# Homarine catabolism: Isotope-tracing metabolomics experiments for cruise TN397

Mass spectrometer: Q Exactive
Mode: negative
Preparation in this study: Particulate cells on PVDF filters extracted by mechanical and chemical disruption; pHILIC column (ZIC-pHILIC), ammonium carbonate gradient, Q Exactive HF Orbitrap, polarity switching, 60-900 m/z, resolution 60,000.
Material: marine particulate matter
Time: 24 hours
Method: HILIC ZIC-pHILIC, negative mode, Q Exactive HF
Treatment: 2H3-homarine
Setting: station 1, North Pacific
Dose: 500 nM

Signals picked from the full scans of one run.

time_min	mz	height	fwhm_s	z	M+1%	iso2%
20.75	106.0399	2.1e6	4	1	5	-
20.75	109.0396	7.4e5	5	1	5	-
20.75	107.0351	5.9e5	4	-	-	-
20.75	91.0290	4.8e5	7	1	7	-
20.82	61.9871	9.9e5	13	-	-	-
20.97	106.0399	1.6e6	7	1	6	-
20.97	107.0352	4.7e5	7	-	-	-
21.02	61.9871	9.2e5	9	-	-	-
21.16	107.0352	6.6e5	10	-	-	-
21.18	61.9871	9.2e5	11	-	-	-
21.25	106.0399	2.2e6	10	1	5	-
21.25	83.0239	1.1e6	5	-	-	-
21.25	109.0396	7.0e5	14	1	5	-
21.35	106.0399	1.4e6	4	-	-	-
21.41	94.9794	1.2e6	196	-	-	-
21.46	61.0166	7.7e5	7	-	-	-
21.61	61.0004	4.4e5	10	-	-	-
21.65	80.9640	7.1e5	25	-	-	-
21.71	106.0399	1.3e6	4	-	-	-
21.71	107.0352	4.4e5	4	-	-	-
21.72	61.9871	1.0e6	39	-	-	-
21.74	80.9642	5.8e5	7	-	-	-
21.90	106.0399	1.4e6	10	-	-	-
21.96	61.0170	6.8e5	7	-	-	-
21.99	106.0399	8.7e5	4	-	-	-
22.04	61.9871	8.4e5	11	-	-	-
22.19	106.0399	1.6e6	6	-	-	-
22.19	61.9871	8.3e5	4	-	-	-
22.19	107.0351	4.9e5	5	-	-	-
22.26	96.9589	7.5e5	7	-	-	-
22.27	61.0166	7.4e5	8	-	-	-
22.40	61.9871	9.1e5	43	-	-	-
22.41	98.9656	4.7e5	17	-	-	-
22.81	132.9833	4.1e5	199	-	-	-
22.89	96.9686	1.1e6	65	-	-	-
22.89	98.9656	4.2e5	34	-	-	-
22.99	61.0166	6.8e5	6	-	-	-
23.01	61.9871	7.3e5	7	-	-	-
23.31	132.9833	5.6e5	48	-	-	-
23.33	61.9871	7.4e5	22	-	-	-
23.33	76.9901	4.1e5	119	-	-	-
23.36	74.9926	2.6e6	363	-	-	-
23.36	148.9609	4.5e5	315	-	-	-
23.36	122.0348	4.5e5	7	-	-	-
23.39	61.0166	6.9e5	11	-	-	-
23.47	61.9871	7.5e5	7	-	-	-
23.55	107.0351	7.1e5	32	-	-	-
23.55	95.0239	4.7e5	21	-	-	-
23.58	122.0348	5.6e5	9	-	-	-
23.69	132.9833	5.0e5	10	-	-	-
23.83	122.0349	8.5e5	14	-	-	-
23.84	74.9926	2.5e6	84	-	-	-
23.89	80.9640	8.3e5	119	-	-	-
23.89	75.0075	6.7e5	40	-	-	-
23.89	132.9833	4.7e5	14	-	-	-
23.90	125.0345	6.0e5	17	-	-	-
23.90	76.9868	5.6e5	15	-	-	-
23.92	107.0352	8.3e5	13	-	-	-
23.92	99.0188	5.8e5	9	-	-	-
23.98	98.0236	1.1e6	19	-	-	-
23.98	74.0235	6.6e5	34	-	-	-
23.98	113.0345	4.4e5	29	-	-	-
24.01	122.0349	1.2e6	10	-	-	-
24.01	107.0239	8.1e5	32	-	-	-
24.03	92.0242	9.3e5	34	-	-	-
24.03	75.0075	7.4e5	8	-	-	-
24.04	97.0395	6.6e5	35	-	-	-
24.04	113.0345	5.4e5	13	-	-	-
24.06	99.0188	7.1e5	13	-	-	-
24.06	121.0396	4.9e5	35	-	-	-
24.07	98.0236	1.3e6	6	-	-	-
24.12	132.9833	4.8e5	14	-	-	-
24.14	80.9640	1.1e6	23	-	-	-
24.15	61.0006	5.0e5	83	-	-	-
24.17	75.0075	7.5e5	8	-	-	-
24.18	98.0236	1.3e6	7	-	-	-
24.18	61.9871	9.6e5	21	-	-	-
24.18	74.0235	9.0e5	12	-	-	-
24.18	81.0446	4.9e5	47	-	-	-
24.18	105.0447	4.4e5	93	-	-	-
24.20	106.0399	3.2e6	98	-	-	-
24.20	122.0349	1.1e6	9	-	-	-
24.20	124.0505	4.1e5	43	-	-	-
24.22	96.0079	6.1e5	28	-	-	-
24.25	107.0239	9.1e5	17	-	-	-
24.25	111.0189	6.7e5	31	-	-	-
24.25	134.0350	6.5e5	59	1	11	-
24.26	109.0396	3.4e6	83	-	-	-
24.26	95.0239	9.4e5	36	-	-	-
24.26	75.0075	8.3e5	6	-	-	-
24.26	107.0354	6.4e5	7	-	-	-
24.26	61.0165	4.9e5	9	-	-	-
24.28	148.0507	7.6e5	88	-	-	-
24.34	122.0349	1.1e6	5	-	-	-
24.34	107.0239	9.9e5	4	-	-	-
24.37	132.9833	4.3e5	14	-	-	-
24.39	90.9702	3.4e6	248	-	-	-
24.40	68.0129	3.4e6	67	-	-	-
24.40	98.0236	1.5e6	22	-	-	-
24.40	122.0349	1.3e6	5	-	-	-
24.40	136.0506	1.2e6	75	-	-	-
24.40	65.0133	1.1e6	44	-	-	-
24.40	111.0188	7.1e5	14	-	-	-
24.40	140.0456	4.1e5	65	-	-	-
24.42	137.0346	5.3e5	47	-	-	-
24.43	61.0007	4.8e5	25	-	-	-
24.48	75.0075	8.2e5	4	-	-	-
24.50	92.0242	1.1e6	44	-	-	-
24.53	122.0349	1.4e6	13	-	-	-
24.53	113.0345	6.7e5	25	-	-	-
24.59	96.9686	7.4e5	40	-	-	-
24.60	97.0396	6.9e5	28	-	-	-
24.62	98.0236	1.5e6	23	-	-	-
24.62	86.0235	1.2e6	75	-	-	-
24.65	94.9794	7.6e5	8	-	-	-
24.73	80.9640	1.1e6	10	-	-	-
24.74	91.0290	1.6e6	79	-	-	-
24.74	122.0349	1.2e6	18	-	-	-
24.74	111.0189	7.3e5	18	-	-	-
24.74	134.0350	6.8e5	20	-	-	-
24.74	108.0192	6.7e5	67	1	8	-
24.74	132.0557	6.3e5	93	-	-	-
24.74	121.0396	5.8e5	36	-	-	-
24.74	110.0348	5.7e5	25	-	-	-
24.74	93.0082	4.9e5	72	-	-	-
24.74	124.0506	4.4e5	45	-	-	-
24.74	119.0240	4.3e5	73	-	-	-
24.76	95.0239	1.0e6	40	-	-	-
24.76	107.0239	9.9e5	26	-	-	-
24.76	75.0075	9.2e5	20	-	-	-
24.76	137.0346	5.1e5	20	-	-	-
24.79	94.9794	7.7e5	13	-	-	-
24.81	80.9640	1.1e6	13	-	-	-
24.81	99.0188	9.0e5	48	-	-	-
24.81	61.9960	5.3e5	75	-	-	-
24.82	81.0446	5.3e5	38	-	-	-
24.84	125.0346	8.8e5	63	-	-	-
24.85	83.0239	4.8e6	75	-	-	-
24.85	82.0286	9.7e5	75	-	-	-
24.85	107.0239	8.9e5	9	-	-	-
24.85	108.0192	6.9e5	7	-	-	-
24.85	96.0079	6.5e5	43	-	-	-
24.85	113.0345	6.4e5	20	-	-	-
24.85	69.0082	6.2e5	66	-	-	-
24.85	114.0185	4.3e5	68	-	-	-
24.87	61.0171	6.0e5	8	-	-	-
24.91	121.0396	5.3e5	9	-	-	-
24.93	75.0075	8.2e5	7	-	-	-
24.94	65.0133	1.2e6	31	-	-	-
24.94	97.0396	7.5e5	9	-	-	-
24.94	65.9973	6.4e5	66	-	-	-
24.94	66.0085	5.7e5	65	-	-	-
24.94	76.0028	4.2e5	61	-	-	-
24.94	81.0446	4.2e5	3	-	-	-
